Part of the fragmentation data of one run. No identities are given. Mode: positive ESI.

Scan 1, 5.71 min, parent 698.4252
m/z|rel. int.
163.0747|6.8
177.0567|3.5
259.2126|8.6
276.2312|8.8
277.2054|24.3
277.2207|74.7
294.2100|9.1
294.2461|100.0
295.2346|61.6
312.2561|42.2
353.1441|29.9

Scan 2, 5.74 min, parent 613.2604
m/z|rel. int.
274.2728|30.6
275.2765|10.3
335.1266|26.4
358.0605|10.4
511.1893|28.0
511.2078|4.7
613.2650|100.0

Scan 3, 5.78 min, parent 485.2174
m/z|rel. int.
57.0738|4.7
70.0657|6.0
88.0766|4.8
171.0889|5.4
229.0838|9.3
247.0860|4.8
260.0773|3.3
262.1029|5.0
264.0811|3.3
274.2831|13.6
290.0889|7.0
291.0961|26.2
293.0816|6.1
307.0905|16.2
308.1043|9.0
319.0985|12.8
321.1159|13.8
323.1331|7.4
335.0875|15.0
337.1082|17.0
351.1196|22.1
353.1014|11.6
368.1093|5.9
368.1277|13.8
369.0959|3.9
383.1496|100.0
439.3288|4.3
485.2166|20.3

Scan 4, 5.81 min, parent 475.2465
m/z|rel. int.
72.0777|8.0
132.1069|5.4
201.1290|100.0
229.1170|14.3
286.2787|24.0
429.1567|9.8

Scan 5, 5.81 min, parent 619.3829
m/z|rel. int.
95.0851|2.4
125.0984|4.1
149.0510|7.5
163.0732|6.2
167.0303|7.9
167.0436|4.7
177.0542|6.5
177.0862|8.1
195.1504|5.1
203.1005|5.2
207.0670|5.3
259.1598|5.9
261.1878|3.0
263.1233|9.9
269.1500|12.0
274.2735|22.3
275.1918|6.1
275.2766|19.3
277.1812|4.1
279.1906|8.2
287.1626|43.4
292.2379|18.8
297.2103|12.6
305.1751|100.0
323.1895|13.2
332.2379|6.7
393.1718|4.8
619.3796|21.3

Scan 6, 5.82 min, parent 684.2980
m/z|rel. int.
103.0603|13.7
131.0507|68.2
147.0668|9.9
159.0500|10.2
161.0591|37.8
163.0763|74.3
177.0552|37.8
207.0263|11.7
207.0406|11.7
209.0817|47.0
221.0837|22.1
267.0002|17.7
274.2721|69.5
274.2843|17.9
281.0629|22.7
293.1378|11.6
294.2471|9.3
321.1042|9.7
330.1700|19.7
341.0223|100.0
355.0583|23.0
355.0817|35.7
355.1213|10.2
400.9821|27.1
429.0935|95.3
430.0988|22.5
473.2095|35.3
666.3889|28.0

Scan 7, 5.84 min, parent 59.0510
m/z|rel. int.
41.0438|6.9
42.0124|12.4
43.0202|100.0
44.0279|3.9

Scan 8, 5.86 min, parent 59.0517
m/z|rel. int.
41.0427|8.2
42.0151|7.6
43.0198|100.0
44.0278|5.7
53.0083|1.7

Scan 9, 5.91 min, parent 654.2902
m/z|rel. int.
99.0798|12.7
103.0538|19.5
105.0687|30.6
119.0471|4.6
131.0473|58.5
161.0585|100.0
163.0742|78.9
168.1379|5.5
177.0598|11.3
179.0729|51.3
199.0766|30.1
290.2650|36.3
293.2142|21.9
323.1202|7.7
351.1817|16.0
355.0954|24.1
591.2384|41.4

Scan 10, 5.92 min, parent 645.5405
m/z|rel. int.
242.2430|9.1
290.2679|22.0
334.2338|17.9
334.2502|7.3
334.2950|100.0
336.2543|17.6

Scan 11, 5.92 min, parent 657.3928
m/z|rel. int.
195.1158|21.9
280.1705|14.0
280.2060|14.0
308.1999|54.8
314.1912|7.4
334.2867|7.7
334.3022|42.1
379.2333|85.4
393.2508|41.5
399.2380|8.4
410.2488|29.7
481.2789|34.4
492.3154|72.0
492.3389|13.9
594.3592|15.3
639.3704|57.9
639.3957|100.0
657.4007|10.7

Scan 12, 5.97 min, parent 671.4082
m/z|rel. int.
119.0816|4.2
167.1154|7.4
195.1067|2.7
209.1235|11.0
257.1376|4.6
290.2634|9.8
291.2714|6.5
294.1819|45.8
356.1951|10.8
362.2679|7.3
407.2608|11.6
424.2581|35.4
437.1899|16.0
469.2729|16.5
495.3199|8.5
506.3078|27.9
540.3273|13.3
653.3948|100.0
653.4229|41.5
671.4019|9.9

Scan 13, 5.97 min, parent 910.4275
m/z|rel. int.
69.0367|6.3
155.0691|18.3
173.0800|1.0
205.1019|1.1
241.1105|8.8
259.1153|4.9
273.1401|3.7
290.2777|7.7
291.1419|5.1
327.1521|4.1
345.1541|7.0
413.1802|9.2
437.1937|3.2
517.2151|10.3
517.2441|3.4
762.4938|6.2
893.3918|2.3
893.4130|4.5
893.5079|2.3
910.4243|100.0

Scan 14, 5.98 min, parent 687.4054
m/z|rel. int.
229.1210|5.4
247.1463|7.0
267.2053|5.8
272.2704|4.4
273.1683|10.3
277.1084|8.9
277.1311|5.9
290.2670|7.6
310.1771|4.7
312.2302|4.7
374.2344|6.9
376.1841|7.8
378.2411|5.2
395.2701|5.3
423.2423|5.5
437.1952|27.8
453.1685|11.4
489.2722|3.9
522.3066|23.4
529.2910|6.1
570.3159|4.2
588.3126|4.3
588.3537|4.3
642.3754|9.0
659.4231|20.6
669.3657|11.5
669.4115|6.9
687.4069|100.0

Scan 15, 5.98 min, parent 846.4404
m/z|rel. int.
119.0862|23.5
135.0811|7.6
147.0647|1.2
281.1391|9.6
290.2687|1.4
295.1165|2.5
397.2009|2.4
415.2106|100.0
432.2383|24.6
846.4477|1.3

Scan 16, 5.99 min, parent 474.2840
m/z|rel. int.
60.0830|15.6
69.0374|1.5
91.0560|3.2
105.0700|2.1
107.0874|9.6
111.0445|2.5
119.0864|100.0
133.0690|2.4
135.0786|17.2
151.0770|3.1
281.1406|13.3
415.2169|24.9
474.2830|21.2

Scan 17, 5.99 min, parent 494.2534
m/z|rel. int.
80.0512|100.0
91.0560|1.4
107.0868|3.3
119.0866|48.7
129.0538|1.1
133.0655|1.1
135.0813|11.0
147.0665|1.1
281.1404|2.4
415.2141|17.4
494.2529|1.3

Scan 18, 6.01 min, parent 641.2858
m/z|rel. int.
119.0859|36.2
120.0873|2.3
133.1029|2.3
144.0267|6.3
160.0459|2.9
161.0950|2.5
166.0393|20.2
185.0135|8.0
205.0602|2.4
211.0611|3.8
227.0816|9.2
233.0761|35.9
257.0310|3.2
259.0719|3.1
273.0335|3.1
300.1132|63.1
319.0987|3.6
332.2307|7.2
367.1508|60.7
367.6533|11.8
391.1184|3.0
434.1833|100.0
434.6882|25.3
453.1494|9.0
453.1671|6.1
513.1727|4.8
525.1684|5.6
641.2905|5.3

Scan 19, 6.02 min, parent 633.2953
m/z|rel. int.
57.0413|5.1
69.0356|4.2
107.0857|5.3
119.0829|66.6
135.0800|31.5
136.0397|7.9
158.0486|100.0
167.0177|4.4
217.0719|7.5
225.0864|96.6
229.0555|7.7
241.0466|7.9
241.0610|5.3
248.0627|5.4
249.1005|5.4
253.0506|5.4
281.1414|2.9
290.2664|23.2
292.1190|72.4
315.0864|3.0
359.1395|16.1
359.1558|77.3
359.6632|32.1
363.1258|16.2
426.1962|52.6
426.6974|33.3
437.1925|14.1
438.2027|3.6

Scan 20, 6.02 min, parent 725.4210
m/z|rel. int.
119.0861|4.9
120.0900|1.1
135.0819|1.6
158.0485|1.2
275.1980|1.5
276.2006|1.9
292.2274|12.9
293.1983|1.9
293.2183|11.3
310.2369|2.8
311.2059|2.4
311.2360|6.9
415.1923|1.4
415.2146|2.5
416.2263|4.6
437.1533|1.0
437.1935|100.0
438.1712|1.3
725.4232|2.5

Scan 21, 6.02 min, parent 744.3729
m/z|rel. int.
107.0871|1.1
119.0846|31.8
120.0890|1.0
129.0540|1.3
135.0804|5.0
147.0655|1.7
281.1380|10.8
293.2101|1.3
294.2427|2.7
295.1177|3.4
295.2456|3.1
312.2518|4.3
313.2551|3.3
330.2555|4.5
330.3345|1.0
397.1913|3.8
415.2109|100.0
416.2143|5.7
432.2432|19.8
433.2504|1.2
437.1750|8.1
437.1964|6.3

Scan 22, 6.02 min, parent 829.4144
m/z|rel. int.
81.0381|1.7
91.0535|1.4
111.0433|4.1
119.0856|68.8
133.0645|4.0
135.0828|7.9
145.0523|1.5
235.1476|2.6
263.1248|6.9
279.1273|2.1
281.1365|7.9
295.1142|1.5
307.1227|6.0
336.2409|14.4
397.2121|4.7
411.1657|2.6
411.1806|3.0
415.2109|60.1
416.2116|1.8
437.1762|1.8
437.1933|8.0
438.1901|2.7
516.1470|5.3
516.1664|3.9
531.2717|100.0
531.3150|2.0

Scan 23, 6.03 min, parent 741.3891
m/z|rel. int.
91.0535|2.2
119.0849|31.2
127.0445|1.7
129.0523|1.0
135.0793|9.3
158.0458|1.1
163.0783|1.1
185.0122|1.1
257.1903|1.3
275.2006|13.8
281.0573|1.4
281.1364|7.4
292.2252|52.5
293.2086|4.3
295.1187|2.9
309.1740|4.4
310.2392|11.2
327.1846|33.7
397.2002|1.5
415.2106|88.0
432.2327|20.8
432.2602|1.3
453.1673|30.9
695.3408|1.7
741.3831|100.0

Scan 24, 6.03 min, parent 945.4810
m/z|rel. int.
111.0438|3.8
119.0866|23.9
133.0658|6.6
135.0810|1.7
243.0996|3.4
263.1277|6.2
281.1355|1.6
292.2242|3.3
307.1136|8.4
327.1848|3.9
397.1807|1.9
397.2133|18.6
411.1814|4.9
415.2173|13.2
531.1197|4.4
531.1392|1.1
531.2720|100.0
531.3274|3.3
531.3592|6.6
531.4075|4.4
741.3821|1.3

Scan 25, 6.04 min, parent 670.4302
m/z|rel. int.
107.0843|7.7
119.0868|91.5
129.0566|1.9
133.0641|3.8
135.0804|29.5
239.1504|25.2
256.2284|31.4
281.1407|20.6
415.2174|100.0
453.1701|24.5
454.1719|7.0
499.1629|65.9
653.4053|8.4

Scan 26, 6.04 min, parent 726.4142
m/z|rel. int.
119.0851|7.3
120.0876|1.2
139.1108|1.8
202.1485|1.7
276.2258|2.6
277.2032|1.5
277.2217|5.6
281.1419|1.5
292.2136|1.1
292.2287|4.7
293.2313|5.0
294.2420|7.6
311.2029|2.7
311.2390|1.1
312.2166|4.9
312.2556|11.9
329.1963|1.7
415.2051|7.5
415.2241|2.5
416.2159|4.7
437.1904|38.1
437.2140|5.6
438.1969|100.0
439.1793|2.0
726.4204|5.0

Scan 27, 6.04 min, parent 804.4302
m/z|rel. int.
107.0828|1.1
119.0869|23.6
135.0809|7.0
281.1363|6.6
295.1223|1.9
373.2060|2.5
390.2145|1.5
390.2611|2.8
397.1980|1.4
415.2113|100.0
416.2073|1.9
432.2364|25.2
437.1852|3.0
438.2040|3.3
741.3795|1.8
768.4337|1.2

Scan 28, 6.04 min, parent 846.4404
m/z|rel. int.
119.0860|21.3
135.0812|8.0
147.0660|1.6
281.1388|10.8
295.1185|2.9
397.2020|2.7
415.2098|100.0
416.2180|11.7
432.2373|22.1

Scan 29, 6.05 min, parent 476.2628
m/z|rel. int.
69.0332|3.0
107.0852|8.8
111.0466|1.1
117.0679|5.8
119.0861|100.0
133.0641|1.7
135.0814|25.1
147.0695|1.7
148.0844|2.6
160.0840|1.8
281.1391|16.1
415.2138|35.3
415.2281|10.8
417.2417|2.9

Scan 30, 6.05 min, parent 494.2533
m/z|rel. int.
80.0510|100.0
91.0556|1.4
107.0861|2.7
119.0859|42.2
133.0671|1.0
135.0807|9.2
281.1365|2.9
415.2093|14.7
494.2491|1.9

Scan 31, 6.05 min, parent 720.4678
m/z|rel. int.
80.0512|5.6
91.0575|1.4
119.0869|36.9
129.0560|2.7
135.0811|11.9
147.0697|2.1
281.1425|8.5
295.1014|1.0
295.1181|4.6
397.1961|1.2
415.2107|100.0
432.2376|24.8

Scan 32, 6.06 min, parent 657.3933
m/z|rel. int.
72.0800|2.4
119.0890|10.6
135.0838|7.3
181.0971|12.2
280.1630|38.3
300.1588|25.3
393.2531|41.3
437.1757|30.5
464.3295|12.0
475.2955|6.1
492.3162|21.6
621.3875|10.4
639.3945|100.0

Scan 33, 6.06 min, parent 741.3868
m/z|rel. int.
119.0843|35.6
135.0828|14.0
218.0923|4.9
281.1207|5.6
292.2298|47.4
293.2065|4.3
309.1654|8.8
310.2344|24.1
327.1833|55.3
339.1283|1.5
345.1975|1.5
415.2121|100.0
432.2377|3.5
453.1603|35.2
453.1881|7.1
501.1828|1.9
695.3051|8.8
695.3387|4.4

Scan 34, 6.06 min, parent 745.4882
m/z|rel. int.
119.0860|40.1
120.0870|4.0
123.1181|3.3
129.0568|4.1
135.0812|8.8
136.0887|4.0
147.0640|2.4
278.2538|2.7
279.2265|5.5
281.1393|4.4
282.1501|4.4
296.2585|9.0
313.2613|3.5
314.2707|18.9
327.1835|2.4
331.1786|4.2
332.2131|3.6
332.2706|1.8
415.2148|100.0
416.2134|25.1
416.2419|3.0
432.2206|4.4
432.2444|8.5
432.2619|3.1
433.2388|8.9
433.2560|5.1
437.1949|7.6
437.2109|2.8

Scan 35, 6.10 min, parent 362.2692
m/z|rel. int.
155.0715|44.8
155.0839|22.4
173.0762|70.9
344.2647|100.0
345.1371|16.7
345.1588|50.1

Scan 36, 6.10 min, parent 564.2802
m/z|rel. int.
46.0686|3.1
119.0854|7.6
135.0776|4.0
161.0597|16.1
163.0757|3.0
179.0714|41.7
209.0795|20.0
223.0944|75.7
250.1003|7.3
291.1061|39.4
293.1056|5.9
323.1275|58.2
324.1330|77.0
325.1342|100.0
427.1999|23.9
445.1981|24.4
455.1945|22.2
455.2097|4.9
547.2657|10.8

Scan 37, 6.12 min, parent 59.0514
m/z|rel. int.
41.0402|4.4
42.0147|11.9
43.0210|100.0
44.0296|3.2
53.0041|2.3
59.0493|4.9

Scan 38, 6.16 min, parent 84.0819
m/z|rel. int.
41.0428|23.5
41.9132|1.7
42.0376|100.0
43.0579|15.5
57.9383|3.7
67.9930|2.0
68.0513|2.0

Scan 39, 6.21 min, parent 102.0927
m/z|rel. int.
41.0414|43.9
42.0364|14.5
42.0414|18.8
43.0205|100.0
43.0564|18.9
43.0596|18.9
55.9602|10.8
58.0678|17.1
60.0474|16.2
74.0996|2.8
102.0925|9.7

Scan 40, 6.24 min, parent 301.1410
m/z|rel. int.
69.0703|10.8
127.0080|29.3
133.1169|30.0
271.0703|100.0

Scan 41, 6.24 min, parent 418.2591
m/z|rel. int.
46.0678|15.7
77.0402|8.1
81.0660|2.8
129.0535|68.2
201.1126|100.0
347.2754|23.0

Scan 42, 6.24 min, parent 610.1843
m/z|rel. int.
73.0485|9.8
147.0659|8.0
207.0363|7.1
221.0839|35.3
266.9982|34.8
281.0353|8.3
281.0544|13.8
317.2267|2.9
326.9714|20.8
355.0710|100.0
400.9783|23.0
415.0425|13.4
440.1245|10.3

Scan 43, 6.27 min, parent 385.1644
m/z|rel. int.
69.0734|4.9
79.0525|5.9
93.0705|4.3
97.0633|2.9
101.0214|3.0
107.0504|16.9
137.0596|100.0
163.0757|1.9
165.0569|11.4
177.0541|25.5
193.0487|15.5
205.0453|6.4
295.1951|7.6
295.2104|12.7
317.1007|7.9
322.2803|8.0
329.0980|39.0
385.1606|66.8

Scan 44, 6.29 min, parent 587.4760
m/z|rel. int.
161.1290|22.7
187.1470|10.9
203.1837|19.8
219.1794|2.9
259.2031|9.6
277.2147|64.4
292.2281|10.2
294.2387|100.0
316.2134|10.6
316.2403|42.4
529.2861|9.1

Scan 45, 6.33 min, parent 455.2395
m/z|rel. int.
111.0819|0.9
133.0640|1.9
151.0440|6.2
165.0595|2.2
171.0744|2.2
175.0432|7.8
187.1472|4.6
205.0898|3.6
205.1232|4.8
223.0957|5.0
275.1175|2.8
341.0925|4.7
341.1135|10.9
395.1928|3.4
399.1400|2.5
399.1611|5.1
455.2353|100.0

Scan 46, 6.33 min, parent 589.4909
m/z|rel. int.
121.0995|2.8
135.1141|2.0
151.1117|4.2
161.1319|6.6
175.1497|9.1
187.1491|17.7
205.1586|14.8
238.2155|8.0
241.1961|2.7
277.2181|24.4
294.2412|100.0
318.2373|21.5
419.0929|7.1

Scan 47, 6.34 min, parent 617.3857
m/z|rel. int.
290.2739|19.6
304.3087|17.6
336.2539|5.3
457.2924|6.2
475.3156|3.1
557.2934|3.4
557.3290|100.0
559.3375|10.2
576.3627|6.9

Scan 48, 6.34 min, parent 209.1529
m/z|rel. int.
57.0756|1.6
67.0530|4.3
68.9994|5.2
69.0706|0.9
71.0181|1.8
77.0415|0.9
83.0520|3.8
97.0291|4.6
111.0432|3.3
123.0425|19.0
123.0876|5.8
137.0550|4.9
137.0621|3.6
149.0586|7.6
153.0898|3.9
161.0943|4.0
163.0652|2.7
163.0735|6.6
164.0839|4.0
177.0926|16.6
178.0969|4.9
178.1090|4.2
179.1056|75.6
193.1206|35.1
194.1284|48.4
209.1537|100.0

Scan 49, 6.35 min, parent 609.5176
m/z|rel. int.
109.1028|8.1
123.1181|4.3
135.1125|18.1
139.1090|4.6
175.0744|14.2
208.1780|2.8
243.2126|22.8
261.2222|29.8
261.2373|9.4
277.2149|9.7
278.2497|50.4
279.2285|30.9
279.2516|19.5
279.2681|6.5
281.0511|9.8
294.2424|43.5
296.2604|35.2
296.2677|20.1
316.2262|100.0
355.0718|27.5
591.2918|4.7

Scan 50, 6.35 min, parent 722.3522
m/z|rel. int.
137.0625|13.6
161.0548|2.5
185.0576|17.1
189.0990|8.0
217.0905|17.1
307.1064|13.6
336.2502|3.5
351.1129|14.5
395.1761|7.7
419.1393|15.9
451.1548|8.2
469.1541|8.4
483.1788|100.0
501.1852|60.7
553.2148|13.7
585.2418|14.1
603.2595|14.3
687.3228|60.9

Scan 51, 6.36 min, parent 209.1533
m/z|rel. int.
57.0693|2.5
77.0401|1.0
83.0478|6.1
91.0530|9.1
97.0272|5.5
105.0673|5.7
123.0428|23.4
133.0993|1.9
135.0837|2.6
137.0593|11.1
151.1142|4.1
163.0723|16.3
164.0838|1.4
166.0947|8.6
178.0984|18.5
179.1062|62.1
193.1217|37.1
194.1280|40.4
209.1508|100.0

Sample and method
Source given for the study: unidentified soil organisms
MS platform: TripleTOF 5600
Material: soil
Method: positive mode, TripleTOF 5600
Study: Nitrogen deposition soil samples
Repository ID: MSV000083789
